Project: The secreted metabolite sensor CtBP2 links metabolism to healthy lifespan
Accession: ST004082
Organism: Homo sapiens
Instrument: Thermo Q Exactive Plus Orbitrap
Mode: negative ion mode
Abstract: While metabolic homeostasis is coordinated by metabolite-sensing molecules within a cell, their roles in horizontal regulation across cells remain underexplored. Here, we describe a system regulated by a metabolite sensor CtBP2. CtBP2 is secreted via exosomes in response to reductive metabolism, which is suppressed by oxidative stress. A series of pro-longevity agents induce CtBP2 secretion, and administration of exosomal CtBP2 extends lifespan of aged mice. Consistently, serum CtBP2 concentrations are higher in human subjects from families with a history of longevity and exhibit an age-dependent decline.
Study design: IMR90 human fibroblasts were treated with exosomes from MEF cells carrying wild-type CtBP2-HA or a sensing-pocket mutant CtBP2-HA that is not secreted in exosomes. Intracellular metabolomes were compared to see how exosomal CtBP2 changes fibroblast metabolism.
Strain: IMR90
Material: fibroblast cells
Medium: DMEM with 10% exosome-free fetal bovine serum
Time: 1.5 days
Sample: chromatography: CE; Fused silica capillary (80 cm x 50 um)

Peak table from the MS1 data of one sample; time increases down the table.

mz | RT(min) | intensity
809.978 | 10.73 | 1.5e4
505.873 | 10.73 | 1.5e4
134.047 | 10.73 | 1.4e4
703.946 | 10.73 | 1.1e4
955.942 | 10.73 | 1.1e4
506.105 | 10.73 | 9.6e3
505.855 | 10.73 | 7.5e3
588.980 | 10.73 | 5.8e3
427.019 | 10.74 | 5.8e4
252.989 | 10.74 | 5.5e4
759.988 | 10.74 | 3.7e4
906.952 | 10.74 | 3.3e4
770.473 | 10.74 | 2.0e4
126.499 | 10.74 | 1.7e4
778.460 | 10.74 | 1.2e4
675.985 | 10.74 | 1.2e4
89.833 | 10.74 | 1.0e4
563.001 | 10.74 | 9.2e3
1023.972 | 10.74 | 9.0e3
95.276 | 10.74 | 7.8e3
573.950 | 10.74 | 6.1e3
625.934 | 10.74 | 5.2e3
138.675 | 10.74 | 5.1e3
328.037 | 10.74 | 4.8e3
857.463 | 10.75 | 1.9e5
1013.486 | 10.75 | 1.0e5
158.924 | 10.75 | 5.9e4
955.441 | 10.75 | 3.2e4
819.462 | 10.75 | 1.4e4
98.974 | 10.75 | 1.1e4
301.474 | 10.75 | 7.4e3
71.909 | 10.75 | 6.9e3
717.990 | 10.75 | 6.6e3
808.474 | 10.76 | 2.5e5
808.975 | 10.76 | 1.1e5
759.486 | 10.76 | 8.6e4
682.014 | 10.76 | 7.6e4
527.970 | 10.76 | 3.7e4
516.972 | 10.76 | 3.1e4
263.475 | 10.76 | 2.1e4
112.556 | 10.76 | 1.7e4
300.484 | 10.76 | 1.5e4
543.944 | 10.76 | 1.2e4
1045.643 | 10.76 | 1.2e4
106.507 | 10.76 | 9.9e3
238.890 | 10.76 | 6.4e3
763.481 | 10.76 | 6.2e3
370.934 | 10.76 | 6.0e3
604.968 | 10.77 | 1.4e5
293.485 | 10.77 | 1.8e4
408.004 | 10.77 | 1.0e4
566.462 | 10.77 | 5.6e3
907.454 | 10.78 | 1.3e4
868.452 | 10.78 | 1.2e4
297.153 | 10.78 | 7.8e3
168.990 | 10.78 | 7.7e3
77.995 | 10.78 | 5.3e3
701.941 | 10.79 | 1.8e5
506.012 | 10.79 | 3.0e4
625.947 | 10.79 | 2.0e4
587.978 | 10.79 | 1.3e4
1004.429 | 10.79 | 1.2e4
917.442 | 10.79 | 6.9e3
71.909 | 10.79 | 5.8e3
799.919 | 10.79 | 4.1e4
76.970 | 10.80 | 1.6e4
144.992 | 10.82 | 4.9e3
174.947 | 10.83 | 4.5e4
108.996 | 10.83 | 4.4e4
176.936 | 10.83 | 4.0e4
75.562 | 10.83 | 2.0e4
305.045 | 10.85 | 3.6e4
199.001 | 10.85 | 1.6e4
296.978 | 10.85 | 1.2e4
216.928 | 10.85 | 1.0e4
500.998 | 10.85 | 8.8e3
394.955 | 10.85 | 6.2e3
194.937 | 10.88 | 1.6e4
292.914 | 10.89 | 7.9e3
512.822 | 10.90 | 2.6e4
334.879 | 10.91 | 1.7e4
414.845 | 10.91 | 7.6e3
236.902 | 10.92 | 1.2e4
94.981 | 10.92 | 5.4e4
76.970 | 10.92 | 1.8e4
133.992 | 10.92 | 1.4e4
108.996 | 10.93 | 4.3e4
176.936 | 10.93 | 3.9e4
155.002 | 10.93 | 1.4e4
98.974 | 10.93 | 8.4e3
231.968 | 10.94 | 8.5e3
96.960 | 10.95 | 3.7e4
432.856 | 10.95 | 1.1e4
254.913 | 10.95 | 6.4e3
352.890 | 10.95 | 5.6e3
610.799 | 10.96 | 3.2e4
412.882 | 10.96 | 8.1e3
176.936 | 10.99 | 4.0e4
556.002 | 10.99 | 1.9e4
684.831 | 10.99 | 5.4e3
194.946 | 11.01 | 2.6e5
292.923 | 11.01 | 1.4e5
390.900 | 11.02 | 6.8e4
480.982 | 11.02 | 4.2e4
108.996 | 11.02 | 4.1e4
586.854 | 11.02 | 2.2e4
75.562 | 11.02 | 2.1e4
510.858 | 11.02 | 6.6e3
676.935 | 11.02 | 6.2e3
488.877 | 11.03 | 3.4e4
578.958 | 11.03 | 1.5e4
401.015 | 11.03 | 1.4e4
608.836 | 11.03 | 6.1e3
76.970 | 11.04 | 1.9e4
329.039 | 11.04 | 8.8e3
239.987 | 11.04 | 8.1e3
314.905 | 11.04 | 6.8e3
524.992 | 11.04 | 5.4e3
231.062 | 11.05 | 5.1e4
176.936 | 11.05 | 4.0e4
427.016 | 11.05 | 5.5e3
94.981 | 11.07 | 4.9e4
154.947 | 11.09 | 5.0e3
76.970 | 11.10 | 1.8e4
660.890 | 11.10 | 7.6e3
171.006 | 11.11 | 3.4e5
268.983 | 11.11 | 1.0e5
366.960 | 11.11 | 6.8e4
343.020 | 11.11 | 3.3e4
440.996 | 11.11 | 1.8e4
562.913 | 11.11 | 1.8e4
538.973 | 11.11 | 1.1e4
636.950 | 11.11 | 5.0e3
464.937 | 11.11 | 3.8e4
96.960 | 11.12 | 3.2e4
108.996 | 11.15 | 4.2e4
76.970 | 11.15 | 1.9e4
98.974 | 11.15 | 9.7e3
243.062 | 11.15 | 6.6e3
176.936 | 11.17 | 3.7e4
775.908 | 11.17 | 1.0e4
677.930 | 11.18 | 4.1e4
699.912 | 11.18 | 8.1e3
579.953 | 11.19 | 1.3e5
601.935 | 11.19 | 1.8e4
80.963 | 11.19 | 7.4e3
628.942 | 11.19 | 5.2e3
783.448 | 11.19 | 4.8e3
187.097 | 11.20 | 9.8e3
696.462 | 11.20 | 7.7e3
218.067 | 11.21 | 2.6e4
888.967 | 11.21 | 8.1e3
801.981 | 11.21 | 7.9e3
281.480 | 11.21 | 6.5e3
734.459 | 11.22 | 7.9e3
907.498 | 11.22 | 6.4e3
96.968 | 11.22 | 6.2e3
839.979 | 11.22 | 5.2e3
176.936 | 11.23 | 6.0e4
790.989 | 11.23 | 3.4e4
240.986 | 11.23 | 2.7e4
809.521 | 11.23 | 1.7e4
685.471 | 11.23 | 1.4e4
647.474 | 11.23 | 1.1e4
752.992 | 11.23 | 9.4e3
742.501 | 11.23 | 7.0e3
619.022 | 11.23 | 6.7e3
655.015 | 11.24 | 3.7e4
110.985 | 11.24 | 2.2e4
636.483 | 11.24 | 1.9e4
953.038 | 11.24 | 1.0e4
70.235 | 11.24 | 9.9e3
964.029 | 11.24 | 9.0e3
77.003 | 11.24 | 7.5e3
587.495 | 11.24 | 7.3e3
915.541 | 11.24 | 6.8e3
309.002 | 11.24 | 5.4e3
636.984 | 11.24 | 5.0e3
240.485 | 11.24 | 2.7e5
88.040 | 11.24 | 2.5e5
693.012 | 11.24 | 2.1e5
730.076 | 11.24 | 2.0e5
130.062 | 11.24 | 9.4e4
711.544 | 11.24 | 5.7e4
662.556 | 11.24 | 5.5e4
606.026 | 11.24 | 4.9e4
760.533 | 11.24 | 4.4e4
681.088 | 11.24 | 3.9e4
941.114 | 11.24 | 3.6e4
904.049 | 11.24 | 3.3e4
211.025 | 11.24 | 2.6e4
675.002 | 11.24 | 2.2e4
742.000 | 11.24 | 2.2e4
712.046 | 11.24 | 2.1e4
704.003 | 11.24 | 2.0e4
835.594 | 11.24 | 1.8e4
798.530 | 11.24 | 1.8e4
922.580 | 11.24 | 1.7e4
663.057 | 11.24 | 1.6e4
722.535 | 11.24 | 1.5e4
